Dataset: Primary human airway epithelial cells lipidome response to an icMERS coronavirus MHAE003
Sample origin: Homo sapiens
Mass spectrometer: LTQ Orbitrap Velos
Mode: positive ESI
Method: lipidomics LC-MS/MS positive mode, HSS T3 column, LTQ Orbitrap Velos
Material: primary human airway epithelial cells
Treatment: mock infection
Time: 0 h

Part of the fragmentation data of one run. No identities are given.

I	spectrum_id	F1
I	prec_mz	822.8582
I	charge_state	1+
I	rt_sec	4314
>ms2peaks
805.8739 11
804.9043 7
787.9243 3
766.8904 4
757.8679 2
579.6998 3
578.2146 3
577.5946 56
576.9636 3
551.5855 51
550.5240 4
549.5718 100
524.1725 3
523.5533 61
522.6902 2
521.5217 5

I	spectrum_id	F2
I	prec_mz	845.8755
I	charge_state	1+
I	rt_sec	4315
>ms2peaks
829.0006 23
827.9501 84
817.9172 4
816.1049 3
814.0850 3
811.0739 7
809.9701 7
800.0822 3
792.1044 3
789.8875 40
789.0012 4
787.8173 5
786.8149 3
785.8563 6
785.0591 3
776.0593 5
768.9833 3
660.6620 13
609.7974 100
608.7639 27
593.2958 4
589.7153 6
578.7188 2
577.8600 8
576.6312 7
575.8949 3
574.7867 3
573.6864 2
562.6719 3
561.8541 5
548.5594 2
547.7173 2
184.0814 5

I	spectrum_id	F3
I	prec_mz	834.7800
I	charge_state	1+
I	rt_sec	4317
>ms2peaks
818.9004 4
817.9750 52
817.1139 100
816.1337 21
800.7408 4
799.9265 7
799.0510 10
793.0327 6
791.0829 6
776.9609 4
774.3796 4
771.8944 4
736.0302 8
646.9136 4
594.8483 13
589.7318 12
578.7537 11
577.7206 13
576.8401 5
575.6370 7
568.7408 6
567.7932 13
566.7833 21
563.7372 37
561.6854 27
552.7582 8
550.8156 5
549.7670 14
539.7710 8
538.6941 7
537.6674 6
535.7388 22
534.5917 6
511.8486 4
506.7198 4
357.1528 5

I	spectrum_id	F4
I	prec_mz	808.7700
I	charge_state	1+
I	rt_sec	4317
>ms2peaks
791.9502 16
790.9131 100
780.9337 4
776.8759 3
773.9746 14
772.9985 14
770.7321 2
764.9189 3
753.7985 37
752.8954 6
752.1271 3
749.7145 5
697.6838 2
681.8419 2
655.7650 3
625.7087 2
577.6515 2
563.6576 6
537.6257 6
535.7094 6
509.5491 2

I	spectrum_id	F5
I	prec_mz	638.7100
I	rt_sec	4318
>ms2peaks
620.9507 12
619.9628 100

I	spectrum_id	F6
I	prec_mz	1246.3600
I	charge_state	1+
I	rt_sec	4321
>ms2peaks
638.7067 52
637.7035 100
636.6998 49
620.6950 5
619.6916 9
618.6891 3
610.6757 47
609.6722 100
608.6685 52
592.6632 3
591.6621 7
590.6578 4
357.3908 2
354.4000 3
353.3961 16
352.3927 21
325.3645 8
324.3612 11
297.3333 8
296.3301 15

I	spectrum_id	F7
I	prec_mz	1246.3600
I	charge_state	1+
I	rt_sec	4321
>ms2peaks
639.4252 3
638.7970 53
637.8456 100
636.8837 51
610.8108 42
609.8199 92
608.8328 48

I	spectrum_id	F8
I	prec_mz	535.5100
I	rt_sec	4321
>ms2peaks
516.7154 43
307.3369 100
297.2784 32
295.2865 36
263.3282 31
237.2788 31
225.2250 36
155.2010 28
135.1016 28
123.1516 32

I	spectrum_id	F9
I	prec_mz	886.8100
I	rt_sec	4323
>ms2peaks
869.9252 36
869.0334 100
867.9727 26
855.0671 3
851.1554 6
849.9266 3
841.0055 14
840.0411 8
839.0095 4
831.0339 28
830.0538 24
829.1561 6
827.0028 4
813.0519 5
701.5085 3
631.7826 3
630.7197 10
629.6417 39
628.6466 17
627.5826 7
615.7208 3
613.6019 3
605.6521 5
604.6707 17
603.6493 29
602.6724 24
601.5942 15
589.6761 9
587.6614 7
579.6454 5
577.6757 4
576.7041 3
565.8580 3
564.6702 6
563.7153 5
561.7689 3

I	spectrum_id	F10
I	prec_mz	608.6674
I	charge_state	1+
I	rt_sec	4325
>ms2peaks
591.8120 40
590.8061 100
352.4714 27
296.3799 22

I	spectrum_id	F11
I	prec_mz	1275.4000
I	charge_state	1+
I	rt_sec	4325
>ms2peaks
639.7095 34
638.7063 100
637.7031 97
636.6993 33
620.6970 2
619.6924 2
324.3618 2

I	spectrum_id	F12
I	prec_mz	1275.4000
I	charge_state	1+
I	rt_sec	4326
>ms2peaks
639.7920 35
638.8281 100
637.8656 100
636.8799 35

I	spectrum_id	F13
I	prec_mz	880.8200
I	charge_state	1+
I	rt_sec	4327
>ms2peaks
863.9869 20
863.0280 12
861.9983 7
824.8911 5
665.7571 4
635.6881 2
608.6748 3
607.6391 83
606.6555 69
605.6767 16
581.6285 69
580.6366 65
579.6207 100
578.6421 74
577.5786 22
553.5938 11
552.7047 15
551.6211 6

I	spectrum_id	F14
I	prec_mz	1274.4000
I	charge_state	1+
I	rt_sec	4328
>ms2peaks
638.7066 48
637.7035 100
636.6997 48

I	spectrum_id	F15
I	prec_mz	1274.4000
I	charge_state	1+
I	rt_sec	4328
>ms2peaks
638.7804 50
637.8180 100
636.8433 50

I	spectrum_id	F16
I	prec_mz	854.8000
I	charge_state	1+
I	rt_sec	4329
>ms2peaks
837.0436 8
836.1145 4
609.7056 3
608.6813 2
582.2650 5
581.6347 100
580.6722 85
579.6838 27
553.6254 65
552.6425 65
551.6375 20

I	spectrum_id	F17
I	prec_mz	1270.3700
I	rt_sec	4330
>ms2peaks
1252.4562 6
711.8218 3
709.7445 3
708.7979 5
695.9231 2
694.7275 2
683.7558 7
682.7059 10
681.7040 5
680.7670 4
667.6221 5
666.6863 2
662.9031 37
639.7627 2
638.6254 3
637.6472 3
636.7913 96
635.7407 4
634.7799 100
608.8400 31

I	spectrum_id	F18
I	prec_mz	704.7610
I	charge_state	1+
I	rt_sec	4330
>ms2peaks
689.8829 5
688.8565 3
687.8155 100
686.8352 81
685.9214 12
676.7892 4
675.9741 3
674.9259 4
673.8105 3
672.9196 4
669.9396 15
668.8357 5
662.9686 3
658.8723 4
648.7668 5
646.7675 6
645.9241 5
644.9629 3
630.8073 4
628.8315 2
606.8179 4
590.8023 3
579.5593 3
563.7307 4
550.7762 5
392.4464 3
380.4011 4
368.4515 6
366.3369 4
365.3008 9
340.3865 30
338.4026 4
326.3385 8
312.3629 4
284.2995 15
184.0142 20

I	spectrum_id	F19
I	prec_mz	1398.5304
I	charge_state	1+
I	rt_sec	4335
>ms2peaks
764.8471 54
763.8430 100
762.8411 38
746.8325 5
745.8329 7
744.8314 2
638.7040 4
637.7036 12
636.7003 8
535.5989 7
534.5920 4
508.5688 4
507.5677 13
506.5646 12
296.3293 2

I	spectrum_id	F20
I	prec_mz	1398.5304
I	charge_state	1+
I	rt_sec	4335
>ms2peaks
765.5787 3
764.9401 53
763.9763 100
762.9945 48
638.8950 3
637.8322 6
636.8075 4

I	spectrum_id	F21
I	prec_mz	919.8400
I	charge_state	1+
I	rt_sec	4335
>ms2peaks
906.8192 4
906.2137 5
901.9867 9
900.9888 11
882.9616 5
863.7374 100
853.9175 5
807.6755 29
662.7279 7
656.2905 5
620.5714 7
606.6566 11
408.7194 5
188.1169 5
182.2334 4
144.0748 4
135.1151 6
107.0588 4
97.1022 8
95.0854 12

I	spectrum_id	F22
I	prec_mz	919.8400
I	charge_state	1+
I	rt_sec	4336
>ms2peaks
903.0280 22
902.0861 41
901.1271 24
885.0944 9
884.2448 4
883.2733 4
872.0786 5
865.1562 3
863.8649 100
860.5555 3
821.9240 3
817.9197 3
807.8524 2
667.8187 3
663.8535 5
662.7822 4
646.8151 3
639.2557 3
635.7410 4
634.8970 3
633.8795 2
632.7878 8
631.7830 6
620.7672 21
619.7111 10
618.9617 5
611.7713 2
607.8288 5
606.7737 7
605.6787 5
604.6837 7
603.6631 5
592.6249 15
591.6851 7
564.4945 3
550.7072 4

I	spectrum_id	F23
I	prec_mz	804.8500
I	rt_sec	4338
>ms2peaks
788.9233 2
787.9817 73
786.9899 100
785.9315 6
775.0073 5
770.9792 5
770.0059 29
769.0657 4
761.1196 2
759.0173 4
752.0902 3
748.8359 8
744.7773 2
732.0439 3
730.9565 3
717.3081 4
692.7853 3
691.9398 40
690.9414 8
675.7893 3
663.6267 2
636.8323 2
607.1128 3
548.6888 4
538.7920 16
537.8613 2
536.7781 5
534.8473 2
520.7322 5
510.7400 5
505.7228 4
492.7730 4
465.7301 4

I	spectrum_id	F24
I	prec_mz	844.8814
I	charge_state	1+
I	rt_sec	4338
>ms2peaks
828.9355 3
828.0056 86
826.9816 100
817.0791 3
813.0396 6
810.0216 14
808.9446 8
801.1083 3
799.0321 7
789.5742 4
788.8936 36
787.9058 4
787.0431 6
785.3259 3
771.0128 3
701.9973 4
700.9337 3
674.8079 3
659.7501 15
638.8799 2
608.7778 93
604.5863 3
602.7202 6
601.8088 3
590.6882 3
588.7318 13
578.8191 4
577.6892 3
576.7195 7
575.6036 8
573.6921 5
549.5674 3
538.6904 3
522.0790 3
520.2258 3
184.0934 4

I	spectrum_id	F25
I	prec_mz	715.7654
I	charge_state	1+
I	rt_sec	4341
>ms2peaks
698.8400 11
697.8429 100
696.9257 13
659.8729 9
657.7826 5
645.8287 7
641.9152 3
631.8069 12
627.8596 4
617.7954 6
613.8358 3
603.6293 10
589.7946 13
575.7521 7
561.6582 14
552.6218 3
547.6681 9
533.7372 8
519.6763 10
505.5450 12
491.6501 6
477.5443 7
463.5625 9
421.4854 10
393.4835 7
379.3794 6
365.4514 5
351.4091 3
347.3806 5
337.3982 6
309.3470 4
253.1736 3
193.2244 6
179.1097 4
165.2010 4
151.0760 4

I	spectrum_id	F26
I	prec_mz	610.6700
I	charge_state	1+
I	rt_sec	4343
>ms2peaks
592.9027 14
591.8958 100

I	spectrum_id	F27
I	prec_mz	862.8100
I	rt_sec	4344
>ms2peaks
845.9716 22
845.0306 51
844.0693 20
831.0040 3
828.0614 4
827.1768 3
809.7908 2
804.9594 2
802.9589 2
800.0162 7
622.8613 4
606.7487 11
605.6508 15
604.6077 10
603.6074 13
595.6577 6
594.7485 100
591.7668 9
591.0470 4
589.6162 13
580.6238 3
579.6887 14
578.6785 13
577.5867 20
576.7000 3
575.5753 3
566.7662 5
563.5782 31
549.6817 2
539.5367 4
538.6720 43
536.8336 3
520.7434 2
273.2935 2
241.3026 2
231.1567 2

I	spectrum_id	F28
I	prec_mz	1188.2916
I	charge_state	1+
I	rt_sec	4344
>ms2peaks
1159.9537 2
637.7032 100
636.6995 86
610.6673 2
609.6714 25
608.6667 22
581.6397 19
580.6379 19
553.6091 76
552.6058 93
324.3616 3
296.3289 5

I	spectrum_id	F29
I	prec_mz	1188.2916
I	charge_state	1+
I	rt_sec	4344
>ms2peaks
638.7551 3
637.8339 100
636.8373 88
609.7950 22
608.8134 18
581.7863 17
580.7419 17
553.7319 61
552.7221 77

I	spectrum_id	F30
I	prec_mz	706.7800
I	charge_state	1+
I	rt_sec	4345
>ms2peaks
689.8344 42
688.9207 48
687.8953 5
671.7543 3
660.8966 2
394.4238 2
356.4115 100
352.4274 12
351.3806 4
341.3765 4
340.3496 5
338.4043 12
323.3483 3
184.0883 7
